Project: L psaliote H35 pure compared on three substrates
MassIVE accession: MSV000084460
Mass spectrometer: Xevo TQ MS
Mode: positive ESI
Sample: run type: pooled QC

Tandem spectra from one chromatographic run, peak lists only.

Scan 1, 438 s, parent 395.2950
ion 67.057: 17
ion 158.111: 18
ion 163.149: 21
ion 191.189: 17
ion 237.168: 17
ion 239.182: 22
ion 257.232: 22
ion 265.197: 16
ion 293.229: 57
ion 307.241: 36
ion 311.242: 39
ion 341.027: 20
ion 377.324: 100
ion 378.328: 45

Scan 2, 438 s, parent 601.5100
ion 109.071: 84
ion 121.102: 97
ion 143.137: 72
ion 209.132: 81
ion 251.227: 73
ion 260.124: 71
ion 260.153: 77
ion 267.135: 70
ion 283.282: 76
ion 300.286: 100
ion 341.346: 73
ion 434.118: 72
ion 545.504: 77
ion 568.345: 81

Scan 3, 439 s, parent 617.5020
ion 97.093: 5
ion 109.101: 4
ion 175.153: 4
ion 245.196: 6
ion 262.254: 11
ion 336.257: 4
ion 526.467: 4
ion 527.491: 4
ion 575.405: 10
ion 577.399: 6
ion 577.424: 14
ion 578.408: 4
ion 578.439: 8
ion 617.510: 100

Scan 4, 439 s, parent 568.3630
ion 133.082: 32
ion 192.061: 70
ion 227.086: 57
ion 283.188: 53
ion 286.166: 23
ion 293.228: 50
ion 363.303: 21
ion 377.295: 28
ion 377.316: 100
ion 377.335: 27
ion 378.331: 93
ion 379.316: 35
ion 464.936: 21
ion 481.399: 31

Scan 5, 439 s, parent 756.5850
ion 184.073: 86
ion 281.052: 15
ion 337.281: 7
ion 341.025: 10
ion 357.068: 6
ion 391.279: 7
ion 480.384: 10
ion 498.381: 21
ion 549.024: 6
ion 566.354: 8
ion 669.504: 100
ion 670.505: 47
ion 671.512: 21
ion 756.583: 97

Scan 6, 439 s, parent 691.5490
ion 149.051: 6
ion 251.083: 3
ion 264.267: 5
ion 295.209: 6
ion 296.126: 3
ion 351.258: 9
ion 378.313: 4
ion 432.340: 4
ion 456.333: 8
ion 535.350: 3
ion 647.423: 5
ion 674.449: 3
ion 683.867: 3
ion 691.552: 100

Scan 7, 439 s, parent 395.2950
ion 123.111: 24
ion 135.118: 29
ion 159.115: 32
ion 211.154: 20
ion 293.205: 23
ion 293.228: 33
ion 297.216: 31
ion 311.235: 29
ion 341.019: 58
ion 354.371: 31
ion 376.316: 35
ion 377.319: 100
ion 378.329: 23
ion 379.336: 24

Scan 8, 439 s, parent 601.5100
ion 121.159: 2
ion 261.218: 2
ion 264.242: 3
ion 265.255: 5
ion 306.280: 3
ion 320.264: 4
ion 359.265: 3
ion 503.427: 3
ion 536.465: 3
ion 563.353: 2
ion 565.534: 5
ion 582.537: 7
ion 583.559: 2
ion 601.517: 100

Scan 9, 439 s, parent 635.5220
ion 111.118: 17
ion 262.168: 19
ion 266.283: 21
ion 281.053: 18
ion 307.277: 14
ion 337.262: 20
ion 355.275: 15
ion 411.225: 15
ion 415.053: 13
ion 494.091: 17
ion 520.418: 17
ion 549.011: 15
ion 617.532: 18
ion 635.522: 100

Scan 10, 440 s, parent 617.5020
ion 95.082: 43
ion 119.088: 42
ion 262.255: 100
ion 263.244: 25
ion 341.300: 22
ion 490.392: 18
ion 504.404: 19
ion 506.424: 17
ion 524.465: 17
ion 576.399: 23
ion 577.425: 99
ion 579.418: 23
ion 598.489: 20
ion 615.484: 17

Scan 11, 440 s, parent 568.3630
ion 187.147: 34
ion 192.064: 26
ion 237.079: 51
ion 239.072: 17
ion 243.119: 34
ion 251.178: 17
ion 259.235: 19
ion 267.173: 17
ion 279.169: 19
ion 289.136: 36
ion 371.225: 19
ion 377.314: 100
ion 378.319: 78
ion 383.332: 17

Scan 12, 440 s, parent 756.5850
ion 86.094: 7
ion 184.073: 72
ion 281.048: 29
ion 282.056: 9
ion 326.961: 9
ion 416.312: 9
ion 436.386: 12
ion 480.370: 26
ion 498.355: 11
ion 498.385: 56
ion 669.509: 54
ion 670.514: 32
ion 740.474: 10
ion 756.577: 100

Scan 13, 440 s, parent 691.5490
ion 135.041: 6
ion 396.215: 5
ion 397.277: 5
ion 404.362: 7
ion 432.348: 5
ion 447.327: 4
ion 575.520: 6
ion 591.385: 4
ion 637.531: 4
ion 652.480: 6
ion 653.512: 4
ion 663.461: 4
ion 674.565: 4
ion 691.551: 100

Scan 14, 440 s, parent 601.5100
ion 57.074: 40
ion 107.090: 51
ion 175.150: 53
ion 179.179: 66
ion 260.089: 50
ion 300.283: 49
ion 326.984: 40
ion 502.469: 50
ion 545.492: 69
ion 559.416: 40
ion 563.357: 51
ion 582.540: 100
ion 583.552: 80
ion 584.553: 58

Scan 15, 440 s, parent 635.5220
ion 139.110: 40
ion 149.053: 36
ion 199.153: 45
ion 253.199: 35
ion 258.086: 58
ion 259.107: 51
ion 263.238: 77
ion 308.311: 69
ion 357.183: 100
ion 378.211: 41
ion 508.452: 53
ion 563.307: 43
ion 576.199: 35
ion 589.560: 33

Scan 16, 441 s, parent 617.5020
ion 262.250: 15
ion 328.263: 11
ion 391.079: 13
ion 427.148: 14
ion 542.462: 12
ion 575.398: 25
ion 576.414: 11
ion 577.414: 16
ion 577.440: 18
ion 578.441: 17
ion 598.497: 15
ion 599.497: 14
ion 601.524: 11
ion 617.506: 100

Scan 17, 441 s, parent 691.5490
ion 195.112: 4
ion 269.108: 6
ion 280.175: 4
ion 377.327: 8
ion 407.284: 8
ion 630.352: 4
ion 649.447: 15
ion 652.517: 4
ion 653.505: 16
ion 660.974: 5
ion 663.414: 5
ion 663.538: 5
ion 674.560: 4
ion 691.555: 100

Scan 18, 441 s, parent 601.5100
ion 109.095: 5
ion 135.114: 4
ion 150.131: 4
ion 159.087: 3
ion 189.164: 3
ion 216.141: 4
ion 238.148: 4
ion 245.218: 3
ion 282.280: 5
ion 563.369: 12
ion 565.536: 5
ion 582.564: 3
ion 583.532: 4
ion 601.519: 100

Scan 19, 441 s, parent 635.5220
ion 145.104: 57
ion 153.135: 40
ion 261.225: 66
ion 263.088: 39
ion 281.171: 36
ion 295.165: 57
ion 377.327: 96
ion 379.333: 44
ion 524.461: 63
ion 593.380: 72
ion 595.403: 39
ion 603.427: 57
ion 617.534: 99
ion 635.529: 100

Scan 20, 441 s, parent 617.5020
ion 107.084: 12
ion 183.120: 12
ion 185.094: 14
ion 243.206: 9
ion 330.221: 13
ion 378.331: 15
ion 575.407: 32
ion 576.409: 18
ion 577.422: 71
ion 579.420: 14
ion 588.155: 24
ion 598.487: 28
ion 601.516: 14
ion 617.509: 100

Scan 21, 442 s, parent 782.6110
ion 184.075: 7
ion 185.078: 2
ion 417.297: 3
ion 695.524: 100
ion 696.525: 42
ion 697.525: 7
ion 697.549: 2
ion 708.552: 8
ion 709.558: 5
ion 723.515: 2
ion 723.566: 2

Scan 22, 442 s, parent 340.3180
ion 91.054: 7
ion 157.068: 13
ion 161.128: 9
ion 179.090: 11
ion 197.133: 12
ion 216.178: 11
ion 242.165: 7
ion 271.136: 17
ion 295.067: 8
ion 295.242: 18
ion 298.090: 10
ion 301.065: 26
ion 301.080: 100
ion 302.086: 9

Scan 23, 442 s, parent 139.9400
ion 98.099: 73
ion 115.055: 100

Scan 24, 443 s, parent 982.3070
ion 266.999: 22
ion 281.049: 27
ion 282.059: 10
ion 283.049: 7
ion 341.018: 61
ion 342.020: 12
ion 355.069: 100
ion 356.071: 22
ion 357.066: 10
ion 371.096: 13
ion 371.113: 5
ion 429.087: 27
ion 430.095: 6
ion 604.193: 5

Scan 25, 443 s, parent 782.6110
ion 184.072: 16
ion 185.072: 2
ion 695.524: 100
ion 696.524: 42
ion 697.502: 2
ion 697.531: 8
ion 708.556: 9
ion 709.564: 3
ion 723.514: 4
ion 723.586: 3
ion 724.575: 2

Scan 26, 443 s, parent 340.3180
ion 94.071: 6
ion 138.054: 5
ion 187.110: 11
ion 200.195: 12
ion 257.147: 7
ion 262.248: 5
ion 271.171: 9
ion 298.091: 8
ion 301.075: 100
ion 301.192: 16
ion 302.070: 26
ion 307.202: 5
ion 309.169: 8
ion 323.247: 9

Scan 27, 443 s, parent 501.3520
ion 93.072: 76
ion 111.125: 40
ion 147.064: 45
ion 160.079: 82
ion 236.148: 50
ion 281.046: 100
ion 326.967: 73
ion 341.018: 53
ion 365.185: 59
ion 400.981: 81
ion 417.034: 30
ion 463.277: 30
ion 463.296: 46
ion 483.392: 45

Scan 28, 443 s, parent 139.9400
ion 89.884: 41
ion 97.076: 39
ion 115.049: 100
ion 128.066: 25

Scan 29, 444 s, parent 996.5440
ion 167.024: 3
ion 284.193: 3
ion 378.322: 2
ion 392.086: 3
ion 451.086: 2
ion 588.146: 13
ion 620.172: 100
ion 620.239: 4
ion 620.285: 3
ion 621.147: 6
ion 621.174: 28
ion 622.179: 3
ion 913.554: 2
ion 937.606: 3

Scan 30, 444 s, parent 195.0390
ion 124.059: 5
ion 138.068: 100
ion 143.089: 6
ion 155.089: 13
ion 165.068: 5
ion 167.086: 23
ion 169.109: 14
ion 169.163: 6
ion 178.079: 6
ion 180.094: 31
ion 181.094: 12
ion 181.105: 16
ion 182.109: 5
ion 183.113: 10

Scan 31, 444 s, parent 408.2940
ion 145.100: 14
ion 177.171: 16
ion 257.145: 39
ion 266.194: 20
ion 282.193: 18
ion 283.194: 34
ion 284.177: 100
ion 285.179: 24
ion 286.174: 18
ion 295.215: 13
ion 323.224: 17
ion 339.238: 14
ion 391.300: 14
ion 393.319: 36

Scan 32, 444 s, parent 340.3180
ion 218.880: 9
ion 225.135: 6
ion 229.166: 8
ion 249.108: 17
ion 255.108: 6
ion 255.120: 7
ion 296.252: 8
ion 300.160: 8
ion 301.076: 100
ion 302.066: 18
ion 302.084: 8
ion 303.750: 11
ion 309.156: 7
ion 321.209: 7

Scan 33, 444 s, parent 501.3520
ion 105.057: 23
ion 147.068: 25
ion 147.180: 20
ion 189.075: 23
ion 236.151: 23
ion 238.163: 28
ion 281.048: 100
ion 341.016: 23
ion 400.978: 34
ion 402.200: 27
ion 416.046: 22
ion 461.409: 24
ion 463.285: 41
ion 482.363: 25

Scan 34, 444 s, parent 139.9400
ion 115.057: 34
ion 116.889: 18
ion 128.068: 100

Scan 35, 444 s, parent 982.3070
ion 73.046: 6
ion 207.033: 5
ion 223.068: 3
ion 266.995: 13
ion 281.054: 32
ion 282.049: 11
ion 341.013: 43
ion 342.016: 11
ion 343.020: 6
ion 355.069: 100
ion 356.075: 32
ion 357.066: 14
ion 429.089: 26
ion 430.079: 4

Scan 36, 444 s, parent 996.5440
ion 124.058: 22
ion 161.130: 17
ion 332.139: 20
ion 355.072: 18
ion 382.263: 32
ion 429.097: 19
ion 513.380: 18
ion 588.150: 31
ion 589.265: 12
ion 595.462: 12
ion 620.158: 100
ion 620.186: 63
ion 621.180: 24
ion 621.459: 14

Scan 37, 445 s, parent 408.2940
ion 183.116: 11
ion 224.153: 12
ion 237.162: 13
ion 258.158: 12
ion 283.167: 27
ion 284.179: 100
ion 284.213: 15
ion 285.188: 42
ion 335.236: 16
ion 349.284: 11
ion 351.282: 30
ion 391.300: 25
ion 392.303: 11
ion 393.320: 29

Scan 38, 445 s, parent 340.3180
ion 125.099: 14
ion 255.116: 10
ion 264.065: 8
ion 280.271: 13
ion 283.045: 11
ion 298.163: 15
ion 300.024: 8
ion 301.073: 100
ion 301.117: 10
ion 301.263: 9
ion 302.070: 18
ion 323.236: 16
ion 323.323: 9
ion 327.215: 12

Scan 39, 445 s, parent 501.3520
ion 147.065: 12
ion 175.149: 12
ion 221.080: 10
ion 281.054: 100
ion 282.054: 27
ion 326.968: 23
ion 341.008: 15
ion 342.023: 12
ion 415.021: 21
ion 415.044: 40
ion 460.335: 11
ion 461.367: 14
ion 463.309: 33
ion 489.050: 13

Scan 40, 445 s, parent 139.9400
ion 98.961: 16
ion 100.958: 30
ion 108.080: 24
ion 115.058: 56
ion 116.969: 23
ion 128.062: 100
ion 129.063: 7

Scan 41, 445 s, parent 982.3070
ion 207.028: 5
ion 223.062: 7
ion 267.004: 13
ion 281.054: 36
ion 283.053: 7
ion 341.019: 43
ion 342.021: 15
ion 355.069: 100
ion 356.068: 27
ion 357.069: 22
ion 371.104: 9
ion 415.049: 5
ion 429.091: 19
ion 430.089: 13

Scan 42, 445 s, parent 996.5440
ion 93.072: 32
ion 355.075: 47
ion 374.172: 30
ion 381.167: 37
ion 508.318: 40
ion 580.912: 32
ion 588.146: 28
ion 620.162: 100
ion 620.194: 30
ion 620.223: 28
ion 809.587: 44
ion 949.695: 80
ion 951.720: 34
ion 994.801: 34

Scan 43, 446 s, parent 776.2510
ion 207.032: 8
ion 223.064: 10
ion 266.999: 20
ion 281.052: 43
ion 282.053: 11
ion 341.018: 40
ion 342.020: 13
ion 343.019: 6
ion 355.071: 100
ion 356.072: 30
ion 357.069: 20
ion 371.101: 11
ion 429.090: 21
ion 430.092: 8

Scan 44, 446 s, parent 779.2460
ion 223.067: 19
ion 266.997: 26
ion 268.996: 19
ion 281.052: 50
ion 282.052: 30
ion 283.051: 38
ion 341.018: 37
ion 342.017: 32
ion 343.016: 37
ion 355.070: 85
ion 356.071: 63
ion 357.069: 100
ion 358.068: 29
ion 431.087: 30

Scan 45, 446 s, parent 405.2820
ion 209.133: 32
ion 223.147: 27
ion 247.150: 100
ion 249.163: 26
ion 265.151: 24
ion 279.171: 38
ion 280.183: 38
ion 281.181: 20
ion 284.178: 20
ion 303.210: 33
ion 321.259: 23
ion 373.283: 60
ion 373.304: 25
ion 374.297: 37

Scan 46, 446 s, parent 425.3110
ion 85.066: 8
ion 113.059: 10
ion 173.096: 21
ion 251.178: 6
ion 269.192: 20
ion 299.201: 14
ion 301.216: 100
ion 302.221: 23
ion 341.020: 10
ion 353.286: 7
ion 393.317: 26
ion 394.322: 10
ion 407.331: 23
ion 408.334: 11

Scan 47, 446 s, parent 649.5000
ion 149.043: 9
ion 177.122: 2
ion 197.209: 3
ion 296.062: 3
ion 327.340: 2
ion 338.244: 2
ion 347.238: 2
ion 377.314: 3
ion 405.785: 4
ion 525.273: 2
ion 609.409: 3
ion 630.623: 4
ion 632.404: 2
ion 649.502: 100

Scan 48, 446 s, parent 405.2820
ion 171.114: 32
ion 187.111: 26
ion 223.148: 48
ion 247.149: 100
ion 248.154: 41
ion 255.175: 21
ion 265.158: 23
ion 280.185: 45
ion 281.184: 22
ion 284.182: 25
ion 307.244: 38
ion 373.288: 83
ion 374.294: 23
ion 375.300: 27

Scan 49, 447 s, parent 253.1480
ion 81.069: 20
ion 128.063: 24
ion 145.096: 18
ion 157.100: 26
ion 169.100: 19
ion 171.122: 26
ion 173.126: 22
ion 181.100: 19
ion 185.135: 18
ion 192.975: 17
ion 197.134: 28
ion 207.117: 21
ion 237.166: 100
ion 238.164: 27

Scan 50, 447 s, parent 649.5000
ion 241.166: 3
ion 242.248: 2
ion 276.262: 3
ion 337.230: 10
ion 337.379: 2
ion 349.276: 2
ion 355.065: 5
ion 357.073: 2
ion 393.266: 10
ion 493.414: 2
ion 535.364: 2
ion 549.014: 3
ion 631.439: 2
ion 649.501: 100

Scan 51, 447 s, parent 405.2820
ion 105.071: 61
ion 111.077: 90
ion 213.165: 66
ion 223.141: 71
ion 223.152: 96
ion 247.148: 87
ion 251.177: 61
ion 266.163: 61
ion 280.174: 84
ion 281.184: 56
ion 307.248: 68
ion 323.277: 58
ion 373.280: 81
ion 374.297: 100

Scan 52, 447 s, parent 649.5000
ion 133.105: 4
ion 156.108: 3
ion 176.070: 6
ion 256.122: 4
ion 275.044: 4
ion 393.259: 8
ion 400.977: 4
ion 429.095: 7
ion 497.256: 4
ion 532.396: 3
ion 629.413: 3
ion 647.465: 5
ion 647.518: 4
ion 649.496: 100

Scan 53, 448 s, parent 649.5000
ion 272.090: 3
ion 311.263: 3
ion 335.258: 5
ion 336.270: 3
ion 352.274: 3
ion 393.267: 4
ion 394.268: 4
ion 460.947: 3
ion 593.386: 3
ion 609.387: 3
ion 616.501: 3
ion 618.525: 3
ion 630.545: 3
ion 649.501: 100

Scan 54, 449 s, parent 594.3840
ion 183.117: 4
ion 218.079: 28
ion 219.082: 4
ion 251.179: 13
ion 252.183: 7
ion 253.196: 12
ion 283.233: 3
ion 293.227: 14
ion 297.261: 3
ion 307.242: 4
ion 377.322: 100
ion 378.323: 37
ion 379.329: 6
ion 594.392: 25

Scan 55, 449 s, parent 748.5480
ion 160.079: 16
ion 178.105: 11
ion 334.127: 18
ion 377.322: 42
ion 468.362: 14
ion 486.379: 14
ion 487.388: 100
ion 489.406: 20
ion 735.496: 13

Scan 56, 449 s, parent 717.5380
ion 143.090: 30
ion 252.111: 32
ion 282.107: 47
ion 338.276: 31
ion 381.257: 42
ion 381.271: 45
ion 437.290: 52
ion 519.370: 38
ion 613.475: 57
ion 631.492: 32
ion 657.492: 100
ion 657.516: 93
ion 658.494: 37
ion 671.556: 43

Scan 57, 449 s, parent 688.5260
ion 270.074: 13
ion 271.079: 2
ion 351.249: 1
ion 641.511: 1
ion 646.364: 2
ion 646.391: 3
ion 647.389: 3
ion 663.946: 1
ion 688.520: 100

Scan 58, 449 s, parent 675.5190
ion 163.145: 2
ion 175.148: 2
ion 245.234: 2
ion 246.229: 3
ion 283.264: 6
ion 337.232: 2
ion 337.270: 23
ion 338.277: 4
ion 379.299: 2
ion 397.275: 3
ion 599.505: 6
ion 600.477: 3
ion 617.506: 3
ion 675.516: 100

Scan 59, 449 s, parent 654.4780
ion 231.139: 1
ion 262.101: 2
ion 317.208: 5
ion 349.170: 1
ion 373.235: 5
ion 377.269: 2
ion 415.036: 1
ion 462.946: 1
ion 476.002: 1
ion 592.471: 2
ion 614.406: 1
ion 623.480: 1
ion 636.632: 1
ion 654.479: 100

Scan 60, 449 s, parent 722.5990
ion 285.239: 1
ion 345.248: 2
ion 348.142: 2
ion 377.323: 1
ion 378.331: 1
ion 453.289: 1
ion 453.804: 1
ion 460.364: 10
ion 461.366: 2
ion 462.370: 1
ion 472.366: 2
ion 498.371: 2
ion 609.367: 1
ion 722.594: 100

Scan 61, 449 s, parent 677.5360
ion 93.071: 12
ion 135.122: 7
ion 158.110: 9
ion 161.129: 7
ion 241.158: 7
ion 245.219: 10
ion 253.189: 11
ion 280.273: 10
ion 283.266: 18
ion 304.121: 8
ion 337.265: 34
ion 337.277: 100
ion 338.273: 22
ion 599.508: 47

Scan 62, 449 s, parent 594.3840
ion 183.119: 3
ion 218.079: 28
ion 219.077: 4
ion 251.178: 12
ion 252.182: 5
ion 253.192: 8
ion 253.205: 2
ion 283.244: 3
ion 293.227: 13
ion 297.260: 3
ion 377.321: 100
ion 378.325: 28
ion 379.326: 4
ion 594.390: 21

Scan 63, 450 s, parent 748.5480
ion 160.077: 54
ion 262.224: 28
ion 326.203: 24
ion 331.117: 18
ion 378.330: 28
ion 469.377: 33
ion 487.385: 100
ion 498.378: 19
ion 499.382: 18
ion 500.401: 19
ion 708.463: 21
ion 731.603: 24
ion 732.565: 20
ion 735.493: 21

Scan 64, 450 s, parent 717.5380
ion 282.108: 25
ion 321.238: 15
ion 337.251: 19
ion 381.264: 84
ion 382.264: 33
ion 390.264: 15
ion 631.471: 39
ion 633.494: 16
ion 657.505: 100
ion 657.526: 37
ion 658.507: 23
ion 676.445: 15
ion 677.533: 15
ion 715.548: 15

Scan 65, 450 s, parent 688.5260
ion 270.071: 10
ion 271.079: 1
ion 351.249: 2
ion 561.346: 1
ion 641.511: 2
ion 646.388: 7
ion 647.376: 1
ion 688.520: 100

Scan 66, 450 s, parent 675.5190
ion 81.069: 2
ion 109.105: 2
ion 283.271: 2
ion 337.220: 2
ion 337.272: 24
ion 338.280: 6
ion 339.285: 3
ion 379.279: 2
ion 397.282: 2
ion 418.266: 2
ion 599.478: 1
ion 599.503: 3
ion 617.521: 3
ion 675.518: 100

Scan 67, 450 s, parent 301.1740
ion 145.096: 45
ion 166.138: 54
ion 187.151: 40
ion 189.130: 53
ion 193.044: 44
ion 206.111: 37
ion 212.240: 32
ion 217.090: 37
ion 241.200: 47
ion 249.067: 46
ion 282.058: 100
ion 284.135: 37
ion 284.303: 33
ion 287.134: 46

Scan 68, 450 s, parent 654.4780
ion 207.179: 1
ion 277.168: 2
ion 282.287: 2
ion 317.206: 8
ion 373.237: 3
ion 377.265: 2
ion 402.978: 1
ion 415.039: 2
ion 499.422: 2
ion 509.403: 2
ion 591.451: 3
ion 621.552: 1
ion 622.479: 2
ion 654.482: 100

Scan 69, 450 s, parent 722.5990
ion 189.054: 1
ion 442.349: 2
ion 443.358: 2
ion 460.365: 7
ion 460.395: 1
ion 461.374: 2
ion 472.352: 1
ion 480.365: 1
ion 498.394: 2
ion 499.396: 1
ion 623.385: 1
ion 684.413: 1
ion 704.556: 1
ion 722.596: 100

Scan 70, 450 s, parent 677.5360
ion 202.091: 8
ion 263.240: 7
ion 283.259: 17
ion 283.272: 16
ion 303.141: 8
ion 337.236: 20
ion 337.275: 100
ion 338.267: 28
ion 397.288: 13
ion 421.286: 10
ion 599.494: 15
ion 637.432: 10
ion 659.403: 11
ion 677.529: 82

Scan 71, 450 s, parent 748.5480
ion 236.145: 19
ion 298.127: 20
ion 334.125: 39
ion 469.383: 20
ion 470.341: 20
ion 486.376: 100
ion 487.389: 96
ion 487.412: 31
ion 488.385: 19
ion 675.423: 20
ion 707.475: 26
ion 710.454: 19
ion 716.463: 36
ion 736.494: 28

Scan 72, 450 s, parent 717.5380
ion 282.109: 2
ion 282.121: 1
ion 377.309: 1
ion 381.247: 1
ion 381.266: 2
ion 437.277: 1
ion 437.295: 1
ion 631.495: 4
ion 632.498: 2
ion 644.523: 1
ion 657.483: 1
ion 657.507: 4
ion 658.520: 1
ion 717.528: 100

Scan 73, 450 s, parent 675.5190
ion 133.105: 2
ion 283.265: 2
ion 333.169: 2
ion 337.240: 2
ion 337.273: 12
ion 338.283: 3
ion 393.253: 2
ion 396.276: 6
ion 438.252: 2
ion 599.516: 4
ion 617.524: 2
ion 633.462: 2
ion 635.487: 2
ion 675.517: 100

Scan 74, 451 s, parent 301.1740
ion 145.101: 64
ion 157.096: 50
ion 191.085: 29
ion 203.030: 99
ion 203.139: 20
ion 206.133: 43
ion 215.062: 100
ion 257.071: 30
ion 271.151: 15
ion 274.197: 73
ion 282.050: 36
ion 283.052: 36
ion 283.274: 55

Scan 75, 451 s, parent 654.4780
ion 281.060: 2
ion 317.209: 14
ion 375.311: 2
ion 376.254: 3
ion 376.268: 2
ion 377.261: 3
ion 412.908: 1
ion 591.459: 2
ion 592.464: 2
ion 616.205: 1
ion 623.436: 2
ion 623.486: 3
ion 624.482: 1
ion 654.479: 100

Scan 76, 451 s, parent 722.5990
ion 236.150: 1
ion 305.159: 1
ion 348.140: 1
ion 377.320: 1
ion 442.356: 2
ion 460.364: 7
ion 461.366: 2
ion 480.364: 2
ion 486.375: 2
ion 498.385: 2
ion 499.379: 1
ion 722.592: 100

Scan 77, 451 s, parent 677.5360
ion 81.071: 19
ion 95.081: 12
ion 127.111: 16
ion 263.243: 17
ion 264.238: 30
ion 337.272: 100
ion 338.283: 17
ion 381.291: 11
ion 613.482: 11
ion 638.437: 11
ion 638.535: 12
ion 639.475: 18
ion 675.509: 13
ion 677.529: 72

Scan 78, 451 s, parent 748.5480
ion 123.024: 25
ion 160.073: 29
ion 374.112: 24
ion 486.380: 43
ion 486.400: 29
ion 487.363: 22
ion 487.388: 62
ion 488.385: 47
ion 488.406: 25
ion 498.373: 100
ion 499.372: 29
ion 501.398: 25
ion 692.489: 20
ion 735.507: 21

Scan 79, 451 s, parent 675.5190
ion 245.230: 1
ion 263.239: 2
ion 281.098: 2
ion 335.259: 1
ion 337.238: 2
ion 337.271: 9
ion 338.277: 4
ion 339.279: 2
ion 339.299: 2
ion 382.252: 2
ion 397.301: 2
ion 599.494: 4
ion 600.517: 2
ion 675.515: 100

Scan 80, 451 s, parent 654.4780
ion 262.112: 2
ion 267.128: 1
ion 317.209: 13
ion 373.235: 6
ion 373.251: 2
ion 374.243: 2
ion 375.321: 2
ion 377.263: 2
ion 591.454: 2
ion 623.434: 2
ion 623.493: 2
ion 625.432: 3
ion 626.471: 2
ion 654.479: 100

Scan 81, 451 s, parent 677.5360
ion 203.099: 23
ion 304.120: 10
ion 335.252: 13
ion 337.273: 95
ion 338.275: 15
ion 339.279: 14
ion 339.302: 17
ion 617.499: 14
ion 637.400: 15
ion 637.432: 12
ion 638.479: 20
ion 639.488: 57
ion 675.534: 16
ion 677.527: 100

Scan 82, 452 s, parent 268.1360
ion 131.084: 7
ion 132.093: 6
ion 159.080: 5
ion 197.095: 6
ion 198.145: 5
ion 209.131: 8
ion 211.149: 9
ion 224.156: 42
ion 225.161: 14
ion 226.168: 23
ion 235.149: 13
ion 250.172: 10
ion 253.160: 100
ion 254.161: 16

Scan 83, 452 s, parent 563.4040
ion 187.152: 51
ion 276.273: 81
ion 277.274: 100
ion 310.309: 64
ion 475.007: 50
ion 516.472: 40
ion 521.409: 49

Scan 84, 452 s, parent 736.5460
ion 268.179: 45
ion 320.144: 44
ion 377.328: 93
ion 457.382: 93
ion 474.373: 74
ion 597.465: 52
ion 597.483: 58
ion 734.590: 100

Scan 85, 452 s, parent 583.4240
ion 210.097: 4
ion 237.078: 100
ion 237.131: 5
ion 238.079: 37
ion 239.077: 10
ion 240.074: 6
ion 259.150: 6
ion 277.164: 5
ion 308.301: 4
ion 309.184: 9
ion 310.184: 6
ion 311.097: 6
ion 505.416: 4
ion 565.410: 6

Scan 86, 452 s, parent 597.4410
ion 185.140: 1
ion 251.179: 2
ion 252.181: 1
ion 317.208: 13
ion 318.205: 1
ion 319.223: 1
ion 342.211: 1
ion 377.322: 1
ion 378.324: 3
ion 379.334: 1
ion 497.350: 1
ion 498.357: 2
ion 564.469: 1
ion 597.446: 100

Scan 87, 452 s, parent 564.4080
ion 193.052: 16
ion 226.155: 20
ion 270.240: 17
ion 291.172: 27
ion 393.308: 33
ion 441.797: 31
ion 450.241: 17
ion 506.118: 20
ion 516.482: 57
ion 523.372: 29
ion 525.335: 37
ion 525.351: 100
ion 546.501: 27
ion 548.502: 17

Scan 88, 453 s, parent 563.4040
ion 145.067: 37
ion 149.045: 31
ion 225.219: 36
ion 252.232: 35
ion 255.103: 48
ion 270.250: 56
ion 276.262: 34
ion 278.279: 29
ion 441.800: 28
ion 441.814: 29
ion 442.800: 100
ion 516.470: 41
ion 523.402: 32
ion 525.370: 65

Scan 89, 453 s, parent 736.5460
ion 313.283: 46
ion 362.157: 45
ion 474.388: 100
ion 475.378: 38
ion 479.251: 43
ion 498.388: 42
ion 597.489: 42
ion 696.826: 33
ion 697.575: 43
ion 704.437: 40
ion 718.577: 35
ion 721.545: 44
ion 734.571: 42
ion 734.604: 58

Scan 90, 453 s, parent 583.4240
ion 163.060: 8
ion 237.080: 100
ion 238.079: 45
ion 239.076: 29
ion 247.118: 5
ion 267.175: 4
ion 277.158: 5
ion 295.173: 5
ion 305.265: 4
ion 312.098: 5
ion 403.981: 5
ion 448.175: 7
ion 541.419: 5
ion 567.455: 5

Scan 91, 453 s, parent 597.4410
ion 81.074: 22
ion 185.128: 18
ion 225.165: 19
ion 281.208: 17
ion 297.253: 22
ion 315.183: 23
ion 317.203: 57
ion 337.270: 21
ion 377.325: 32
ion 378.327: 100
ion 379.320: 61
ion 379.339: 37
ion 555.342: 35
ion 578.460: 28
